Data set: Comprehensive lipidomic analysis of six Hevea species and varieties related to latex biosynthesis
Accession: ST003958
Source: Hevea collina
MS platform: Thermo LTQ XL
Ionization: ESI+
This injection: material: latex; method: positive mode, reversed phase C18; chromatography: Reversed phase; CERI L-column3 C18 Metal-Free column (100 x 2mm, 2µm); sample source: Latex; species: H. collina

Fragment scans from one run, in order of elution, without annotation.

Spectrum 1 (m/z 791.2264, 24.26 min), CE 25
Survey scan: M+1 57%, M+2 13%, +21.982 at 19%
strong (>30%): 121.0276 213.0538 789.2094 791.2217
medium (5-30%): 103.8735 124.9382 139.9868 212.2592 223.0191 226.8168 235.1163 245.2213 289.8177 463.3548 470.9326 490.8786 608.4061 689.4241 689.4929 697.1895

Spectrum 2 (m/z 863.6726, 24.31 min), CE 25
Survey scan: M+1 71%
strong (>30%): 863.6683
medium (5-30%): 460.8642 542.4907 781.7480 787.7203
weak (<5%): 231.9408 299.2169 406.8849 648.2214 725.3495

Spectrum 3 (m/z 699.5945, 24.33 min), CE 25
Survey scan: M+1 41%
strong (>30%): 121.0282 697.1825 699.5933
medium (5-30%): 104.9997 125.0710 131.9779 140.9337 185.1139 201.9478 285.9903 309.9364 332.7567 367.1078 419.3320 550.1212 637.2709

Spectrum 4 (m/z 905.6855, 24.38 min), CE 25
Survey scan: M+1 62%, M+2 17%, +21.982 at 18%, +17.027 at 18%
strong (>30%): 263.1998 291.2311 597.4459 625.4829 627.4541 905.6813
medium (5-30%): 178.9578 255.1980 310.9228 329.9883 347.2614 353.8337 365.4352 450.2010 471.1009 623.6555 652.1544 901.8146

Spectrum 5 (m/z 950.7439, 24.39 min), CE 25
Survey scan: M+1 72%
strong (>30%): 117.9564 122.0723 171.0920 172.9578 204.0818 205.9425 294.8342 305.2497 340.0264 350.9778 705.7846 857.7039 905.6788

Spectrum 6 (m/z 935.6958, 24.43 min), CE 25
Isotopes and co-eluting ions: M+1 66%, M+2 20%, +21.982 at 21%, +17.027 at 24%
strong (>30%): 263.1998 291.2312 627.4594
medium (5-30%): 319.2256 347.2571 655.4902 935.6933

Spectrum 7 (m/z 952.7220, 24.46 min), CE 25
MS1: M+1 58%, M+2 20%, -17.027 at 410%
strong (>30%): 263.2000 291.2310 627.4575 865.6899 935.6949
medium (5-30%): 138.0108 155.8783 172.8785 197.9958 277.2180 277.7859 300.3328 319.2250 336.8568 347.2545 443.8773 444.4534 655.4909 854.4883 864.3117 866.6753 905.6573

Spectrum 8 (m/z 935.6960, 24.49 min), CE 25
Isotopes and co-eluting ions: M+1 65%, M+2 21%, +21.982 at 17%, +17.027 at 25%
strong (>30%): 263.1999 291.2312 627.4594 935.6937
medium (5-30%): 319.2258 347.2570 655.4901

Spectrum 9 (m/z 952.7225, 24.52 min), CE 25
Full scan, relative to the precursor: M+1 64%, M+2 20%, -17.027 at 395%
strong (>30%): 263.1996 291.2307 627.4589 935.6952
medium (5-30%): 277.2147 319.2242 347.2563 655.4875 865.6931 866.6951 949.6934
weak (<5%): 110.9365 189.0908 200.8664 290.7130 305.2443 364.7874 418.2758 738.2306 790.1865 803.3981

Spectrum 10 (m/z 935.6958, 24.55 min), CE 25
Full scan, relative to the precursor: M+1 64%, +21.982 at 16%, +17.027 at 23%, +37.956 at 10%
strong (>30%): 263.1998 291.2310 627.4592 935.6935
medium (5-30%): 319.2257 347.2570 655.4903

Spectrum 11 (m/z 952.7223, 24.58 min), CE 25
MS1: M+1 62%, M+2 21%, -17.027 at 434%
strong (>30%): 263.1993 291.2310 627.4605 935.6948
medium (5-30%): 277.2178 347.2585 655.4868 865.6867 866.6801
weak (<5%): 102.0343 178.0828 180.9274 180.9373 213.8952 259.2540 413.7561 691.2682 764.1478

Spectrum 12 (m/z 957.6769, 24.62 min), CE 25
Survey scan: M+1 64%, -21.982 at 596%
strong (>30%): 957.6769
medium (5-30%): 649.4415 677.4730
weak (<5%): 263.2000 291.2317 331.2231 347.2591 627.4595 655.4882

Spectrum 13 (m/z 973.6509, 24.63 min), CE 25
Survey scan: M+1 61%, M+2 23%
strong (>30%): 973.6512
weak (<5%): 101.0733 110.8537 119.8585 128.9801 145.8374 160.8234 256.9308 292.7160 479.4036 510.6743 822.0015

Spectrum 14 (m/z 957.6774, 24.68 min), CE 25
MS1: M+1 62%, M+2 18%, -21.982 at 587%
strong (>30%): 957.6757
medium (5-30%): 649.4415 677.4714
weak (<5%): 216.1074 263.2012 265.0275 291.2315 292.2321 331.2218 347.2577 564.1876 627.4679 804.4672 882.7200

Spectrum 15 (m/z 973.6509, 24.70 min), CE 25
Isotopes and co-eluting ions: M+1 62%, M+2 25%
strong (>30%): 971.6911 973.6446
medium (5-30%): 663.4551
weak (<5%): 107.9658 108.0774 512.2845 626.4607

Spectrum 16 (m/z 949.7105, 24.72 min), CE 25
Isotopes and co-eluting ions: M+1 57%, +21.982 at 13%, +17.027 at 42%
strong (>30%): 277.2155 291.2311 305.2465 949.7101
medium (5-30%): 263.1994 333.2411 347.2567 627.4583 641.4745 655.4909 669.5060
weak (<5%): 361.2734

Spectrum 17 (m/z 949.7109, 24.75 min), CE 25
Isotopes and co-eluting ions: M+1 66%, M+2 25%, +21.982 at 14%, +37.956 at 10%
strong (>30%): 277.2156 291.2312 641.4751 949.7100
medium (5-30%): 263.1996 305.2466 333.2413 347.2573 627.4593 655.4910 669.5052
weak (<5%): 361.2728

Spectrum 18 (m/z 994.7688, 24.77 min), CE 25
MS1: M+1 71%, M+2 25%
strong (>30%): 106.0057 263.1275 291.2328 299.8478 347.0890 350.2650 425.3912 522.5793 690.5182 809.8713 876.4860 889.0143 992.7761

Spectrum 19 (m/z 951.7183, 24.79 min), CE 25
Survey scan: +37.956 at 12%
strong (>30%): 277.2158 291.2313 949.7109
medium (5-30%): 263.1999 278.2188 292.2344 305.2466 333.2417 347.2573 641.4753 642.4783 655.4908 951.7161
weak (<5%): 306.2499 348.2610 627.4603 656.4952 669.5063

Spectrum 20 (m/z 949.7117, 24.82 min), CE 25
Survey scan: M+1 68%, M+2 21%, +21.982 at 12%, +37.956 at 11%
strong (>30%): 277.2155 291.2310 641.4746 949.7097
medium (5-30%): 263.1997 305.2463 333.2412 347.2568 655.4901
weak (<5%): 165.1268 669.5064

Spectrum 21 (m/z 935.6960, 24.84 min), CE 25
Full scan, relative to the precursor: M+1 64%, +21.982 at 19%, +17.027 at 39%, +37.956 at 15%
strong (>30%): 263.1996 291.2310 627.4591
medium (5-30%): 319.2256 347.2566 655.4908 935.6898

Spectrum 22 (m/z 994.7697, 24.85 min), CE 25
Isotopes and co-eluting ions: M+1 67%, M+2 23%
strong (>30%): 126.9799 197.0818 249.8788 316.3300 321.9817 384.8340 577.9847 655.3388 801.8048 813.4575 893.5151 900.6844 992.7756

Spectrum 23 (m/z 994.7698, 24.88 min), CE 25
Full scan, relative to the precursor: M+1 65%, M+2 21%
strong (>30%): 197.0789 251.7867 253.0051 286.2162 563.5558 968.3882 992.7538

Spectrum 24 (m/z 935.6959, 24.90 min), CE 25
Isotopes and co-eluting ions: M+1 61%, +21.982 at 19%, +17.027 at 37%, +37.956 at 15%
strong (>30%): 263.1993 291.2307 627.4586
medium (5-30%): 319.2250 347.2564 655.4901 935.6896
weak (<5%): 165.1269 235.1683

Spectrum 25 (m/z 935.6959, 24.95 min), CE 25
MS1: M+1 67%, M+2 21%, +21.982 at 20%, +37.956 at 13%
strong (>30%): 263.1999 291.2313 627.4599 655.4908 935.6939
medium (5-30%): 319.2257 347.2570
weak (<5%): 103.9660 917.6842

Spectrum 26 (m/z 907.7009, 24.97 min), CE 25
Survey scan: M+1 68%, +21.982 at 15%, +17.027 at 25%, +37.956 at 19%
strong (>30%): 263.1998 291.2309 599.4646 907.6999
medium (5-30%): 319.2251 347.2569 627.4314 627.5120 905.2303
weak (<5%): 655.4870

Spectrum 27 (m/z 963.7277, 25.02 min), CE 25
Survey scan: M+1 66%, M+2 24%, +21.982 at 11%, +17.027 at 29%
strong (>30%): 277.2155 289.2152 291.2311 305.2466 963.7252
medium (5-30%): 107.0803 290.2187 292.2345 333.2404 347.2570 361.2721 641.4743 653.4724 655.4905 669.5068 961.7094
weak (<5%): 165.1266 263.1996 345.2410 654.4831 656.4999

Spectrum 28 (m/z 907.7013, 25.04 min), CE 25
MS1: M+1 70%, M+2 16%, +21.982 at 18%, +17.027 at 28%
strong (>30%): 263.1997 291.2311 599.4661 907.6994
medium (5-30%): 319.2262 347.2577 627.4381 627.5203 655.4874
weak (<5%): 289.2135 329.2468

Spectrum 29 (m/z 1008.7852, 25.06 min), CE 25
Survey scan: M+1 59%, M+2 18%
strong (>30%): 289.2149 291.2307 653.4718 961.7048 962.7092
medium (5-30%): 106.1263 172.1810 189.0742 225.8232 271.7726 290.2200 292.2325 304.2656 329.9163 345.4022 422.9618 578.5805 609.5157 609.9014 655.4881 715.5090 937.8622

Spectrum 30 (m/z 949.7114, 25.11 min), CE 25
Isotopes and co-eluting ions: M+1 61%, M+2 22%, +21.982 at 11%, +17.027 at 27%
strong (>30%): 277.2153 291.2310 949.7115
medium (5-30%): 305.2467 333.2427 347.2564 641.4741 655.4893

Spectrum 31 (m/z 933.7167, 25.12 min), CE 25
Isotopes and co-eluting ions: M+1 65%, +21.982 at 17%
strong (>30%): 291.2311 625.4805
medium (5-30%): 347.2569 655.4899 933.7136
weak (<5%): 329.2457

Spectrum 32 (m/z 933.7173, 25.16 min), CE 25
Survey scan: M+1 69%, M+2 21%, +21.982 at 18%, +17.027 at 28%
strong (>30%): 291.2313 625.4811
medium (5-30%): 347.2572 655.4908 933.7145
weak (<5%): 165.1268

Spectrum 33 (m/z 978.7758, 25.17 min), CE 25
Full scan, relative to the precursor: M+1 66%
strong (>30%): 277.2152 291.2310 305.2462
medium (5-30%): 278.2183 306.2496 347.2574 361.2732 625.4812 655.4917 683.5225 933.7157 976.7347
weak (<5%): 333.2398 656.4954 684.5276

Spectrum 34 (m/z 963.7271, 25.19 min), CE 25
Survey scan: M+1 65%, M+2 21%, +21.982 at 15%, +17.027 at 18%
strong (>30%): 291.2312 655.4909
medium (5-30%): 347.2573 963.7256

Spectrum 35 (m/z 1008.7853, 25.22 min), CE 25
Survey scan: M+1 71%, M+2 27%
strong (>30%): 114.9437 155.0056 161.1049 190.9478 194.8911 195.1841 210.8647 214.0829 246.1789 291.2305 334.7426 360.0854 365.7730 388.0613 423.3834 540.7745 549.2442 741.4035 798.3431 862.1246 963.7189

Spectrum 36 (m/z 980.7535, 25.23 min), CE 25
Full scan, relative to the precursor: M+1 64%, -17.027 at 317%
strong (>30%): 277.2157 291.2314 305.2467 306.2503 978.7437
medium (5-30%): 278.2187 347.2579 625.4825 626.4816 655.4921 656.4949 684.5242 933.7132
weak (<5%): 292.2340 307.2520 361.2764 362.2771 934.7302 980.7495

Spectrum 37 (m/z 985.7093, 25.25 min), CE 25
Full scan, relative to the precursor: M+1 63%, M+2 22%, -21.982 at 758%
strong (>30%): 985.7090
medium (5-30%): 677.4727
weak (<5%): 291.2313 292.2340 331.2238 347.2565 655.4886

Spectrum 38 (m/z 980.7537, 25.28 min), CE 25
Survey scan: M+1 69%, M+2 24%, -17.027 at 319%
strong (>30%): 277.2157 305.2465 306.2495 978.7412
medium (5-30%): 133.9594 144.9127 178.8342 184.1517 249.9010 272.2811 278.2189 291.2313 307.2560 330.9644 491.8512 515.7324 617.8701 656.4886 659.7077 671.5070 733.1857 958.7444

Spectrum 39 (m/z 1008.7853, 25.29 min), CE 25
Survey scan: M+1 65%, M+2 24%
strong (>30%): 291.2311 655.4911 963.7266
medium (5-30%): 347.2556 420.7373
weak (<5%): 104.0914 104.1130 174.9711 212.0840 244.1213 258.0248 291.2659 381.7504 504.0090 535.6393 560.6096 628.0272 737.6531 886.3506

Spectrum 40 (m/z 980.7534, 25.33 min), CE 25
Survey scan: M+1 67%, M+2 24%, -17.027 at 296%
strong (>30%): 277.2151 305.2470 306.2500 978.7429
medium (5-30%): 137.0051 148.0549 149.8085 153.1860 182.0468 198.9131 278.2213 465.4784 528.7152 681.4723 687.6469 803.5684

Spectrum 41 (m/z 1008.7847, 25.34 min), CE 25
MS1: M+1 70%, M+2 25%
strong (>30%): 291.2311 655.4913 963.7236
medium (5-30%): 347.2561
weak (<5%): 121.0364 167.1591 178.9568 183.1773 191.9761 232.7313 325.9570 340.9231 552.5198

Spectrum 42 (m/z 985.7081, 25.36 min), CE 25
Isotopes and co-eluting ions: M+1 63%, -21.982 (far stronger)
strong (>30%): 985.7087
medium (5-30%): 677.4724
weak (<5%): 291.2308 292.2341 331.2232 347.2571 655.4897 966.7313

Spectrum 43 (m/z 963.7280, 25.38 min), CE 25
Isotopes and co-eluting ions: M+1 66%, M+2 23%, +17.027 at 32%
strong (>30%): 291.2310 655.4899
medium (5-30%): 347.2568 963.7253

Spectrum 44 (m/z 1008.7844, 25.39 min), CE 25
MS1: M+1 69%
strong (>30%): 291.2308 655.4885 963.7241
medium (5-30%): 347.2584
weak (<5%): 103.0103 185.7911 239.9562 294.1600 304.2002 420.0053 513.5087 596.3640 610.7279 908.7320

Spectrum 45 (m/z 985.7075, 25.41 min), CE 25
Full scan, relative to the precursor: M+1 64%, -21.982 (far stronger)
strong (>30%): 985.7086
medium (5-30%): 677.4722
weak (<5%): 291.2308 292.2340 331.2232 347.2569 655.4893 966.7335

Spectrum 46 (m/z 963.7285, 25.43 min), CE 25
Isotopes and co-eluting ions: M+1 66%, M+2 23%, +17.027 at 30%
strong (>30%): 291.2310
medium (5-30%): 347.2570 655.4902 963.7257
weak (<5%): 165.1267 235.1685

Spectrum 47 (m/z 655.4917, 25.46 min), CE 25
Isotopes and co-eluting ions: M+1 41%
strong (>30%): 291.2320 347.2582 655.4924
medium (5-30%): 165.1271 235.1694 329.2473

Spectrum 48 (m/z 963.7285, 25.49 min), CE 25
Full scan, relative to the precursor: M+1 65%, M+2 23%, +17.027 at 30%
strong (>30%): 291.2313 655.4911
medium (5-30%): 347.2574 963.7265

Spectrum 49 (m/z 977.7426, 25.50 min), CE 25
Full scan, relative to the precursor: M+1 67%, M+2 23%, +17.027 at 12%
strong (>30%): 291.2309 305.2466 669.5063 977.7418
medium (5-30%): 347.2568 361.2726 655.4903
weak (<5%): 165.1266

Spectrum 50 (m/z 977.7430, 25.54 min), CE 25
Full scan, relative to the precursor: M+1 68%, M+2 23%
strong (>30%): 291.2310 305.2465 669.5059 977.7412
medium (5-30%): 347.2569 361.2726 655.4902
weak (<5%): 165.1267 687.5153

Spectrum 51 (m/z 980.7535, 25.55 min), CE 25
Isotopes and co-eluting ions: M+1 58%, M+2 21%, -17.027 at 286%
strong (>30%): 291.2314 305.2470 977.7419 978.7449
medium (5-30%): 292.2347 306.2503 347.2576 361.2730 655.4911 656.4952 669.5070 670.5096
weak (<5%): 165.1269 348.2610 362.2766 671.5137 980.7520

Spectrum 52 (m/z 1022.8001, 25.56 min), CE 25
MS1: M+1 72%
strong (>30%): 104.0593 110.9154 222.7759 237.0525 291.2302 305.2498 374.7455 421.1263 476.3303 596.9973 709.1829 808.0481 977.7427 1011.7453

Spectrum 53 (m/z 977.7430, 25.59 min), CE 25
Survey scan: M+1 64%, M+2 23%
strong (>30%): 291.2312 305.2467 977.7417
medium (5-30%): 347.2570 361.2729 655.4908 669.5060
weak (<5%): 165.1271 687.5158

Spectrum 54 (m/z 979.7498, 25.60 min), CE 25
strong (>30%): 291.2312 292.2344 305.2466 977.7414
medium (5-30%): 306.2501 347.2573 361.2729 655.4906 656.4952 669.5060 670.5095 979.7484
weak (<5%): 165.1264 348.2605 362.2761 671.5140

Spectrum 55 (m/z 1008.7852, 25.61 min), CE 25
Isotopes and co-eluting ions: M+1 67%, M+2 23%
strong (>30%): 291.2304 655.4899 963.7252
medium (5-30%): 176.0209 301.7661 341.2180 347.2550 400.7997 490.3363 561.4611 586.7503 787.6112 1006.6874

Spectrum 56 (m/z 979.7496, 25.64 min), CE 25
strong (>30%): 291.2312 292.2344 305.2467 977.7411
medium (5-30%): 306.2499 347.2569 361.2730 655.4906 656.4951 669.5063 670.5095 979.7485
weak (<5%): 165.1267 293.2378 307.2524 348.2605 362.2767 671.5139

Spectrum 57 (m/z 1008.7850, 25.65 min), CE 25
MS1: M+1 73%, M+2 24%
strong (>30%): 291.2312 655.4908
medium (5-30%): 129.0193 131.0561 148.9252 155.8006 232.2927 304.0587 305.2517 342.4138 347.2580 420.8708 798.4564 913.0568 963.7258 1006.6639

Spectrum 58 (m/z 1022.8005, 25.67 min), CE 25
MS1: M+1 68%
strong (>30%): 105.0329 234.9904 305.2495 334.9645 394.8656 468.4015 489.4393 508.6873 530.3981 530.6850 595.3257 869.0298 923.6562 977.7208 988.9946 1020.6693

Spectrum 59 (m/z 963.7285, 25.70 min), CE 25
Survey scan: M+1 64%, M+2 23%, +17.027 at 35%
strong (>30%): 291.2312 655.4909
medium (5-30%): 347.2573 963.7258

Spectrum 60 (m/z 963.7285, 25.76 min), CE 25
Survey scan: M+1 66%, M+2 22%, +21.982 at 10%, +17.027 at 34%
strong (>30%): 291.2315 655.4914
medium (5-30%): 347.2577 963.7267

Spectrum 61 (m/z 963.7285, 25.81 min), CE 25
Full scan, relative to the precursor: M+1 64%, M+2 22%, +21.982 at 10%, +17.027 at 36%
strong (>30%): 291.2315 655.4918
medium (5-30%): 347.2578 963.7270

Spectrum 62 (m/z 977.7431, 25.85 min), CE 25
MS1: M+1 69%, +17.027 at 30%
strong (>30%): 291.2314 305.2469 669.5068 977.7426
medium (5-30%): 347.2575 361.2732 655.4910
weak (<5%): 687.5156

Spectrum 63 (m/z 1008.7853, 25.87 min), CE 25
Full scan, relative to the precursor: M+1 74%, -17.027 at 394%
strong (>30%): 305.2469 306.2502 1006.7762
medium (5-30%): 307.2536 361.2732 362.2760 683.5227 684.5250 1008.7854
weak (<5%): 111.8640 685.5287
